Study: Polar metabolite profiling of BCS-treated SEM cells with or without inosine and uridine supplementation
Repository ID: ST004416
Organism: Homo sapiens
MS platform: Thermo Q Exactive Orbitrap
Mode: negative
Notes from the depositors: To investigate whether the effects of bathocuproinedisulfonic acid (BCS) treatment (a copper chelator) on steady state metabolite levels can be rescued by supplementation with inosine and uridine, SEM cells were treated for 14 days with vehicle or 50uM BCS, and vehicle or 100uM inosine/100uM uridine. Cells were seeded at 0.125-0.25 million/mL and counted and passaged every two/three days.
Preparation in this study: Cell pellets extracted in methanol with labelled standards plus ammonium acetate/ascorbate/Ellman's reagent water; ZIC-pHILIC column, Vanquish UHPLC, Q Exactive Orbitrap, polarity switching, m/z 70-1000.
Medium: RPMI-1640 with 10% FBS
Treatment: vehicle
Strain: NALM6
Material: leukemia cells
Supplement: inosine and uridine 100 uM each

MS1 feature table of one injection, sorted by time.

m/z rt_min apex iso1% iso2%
138.003 2.37 1.8e5 - -
185.029 2.37 1.7e5 - -
151.052 2.37 1.5e5 - -
623.981 2.39 8.0e5 - -
207.013 2.39 4.7e5 - -
422.771 2.39 4.1e5 - -
546.147 2.39 3.2e5 - -
422.756 2.39 3.0e5 - -
845.579 2.39 2.8e5 - -
159.104 2.39 2.6e5 - -
317.091 2.39 2.5e5 - -
872.605 2.39 2.3e5 - -
88.004 2.39 2.1e5 - -
133.013 2.39 2.0e5 - -
114.987 2.39 2.0e5 - -
663.055 2.39 1.8e5 - -
98.967 2.39 1.5e5 - -
279.992 2.41 1.3e6 16 -
125.989 2.41 1.1e6 - -
165.068 2.41 1.1e6 - -
206.005 2.41 1.0e6 - -
560.993 2.41 7.0e5 - -
176.036 2.41 5.2e5 - -
126.997 2.41 5.1e5 - -
423.227 2.41 4.4e5 - -
379.204 2.41 4.2e5 - -
185.083 2.41 4.1e5 - -
200.130 2.41 3.9e5 - -
127.986 2.41 3.7e5 - -
391.024 2.41 2.4e5 - -
78.225 2.41 2.4e5 - -
751.552 2.41 2.3e5 - -
161.010 2.41 2.3e5 - -
199.976 2.43 1.8e6 - -
161.037 2.43 1.5e6 14 -
141.984 2.43 6.8e5 - -
197.013 2.43 3.9e5 - -
143.073 2.43 2.6e5 - -
241.120 2.43 2.4e5 - -
774.547 2.43 2.4e5 - -
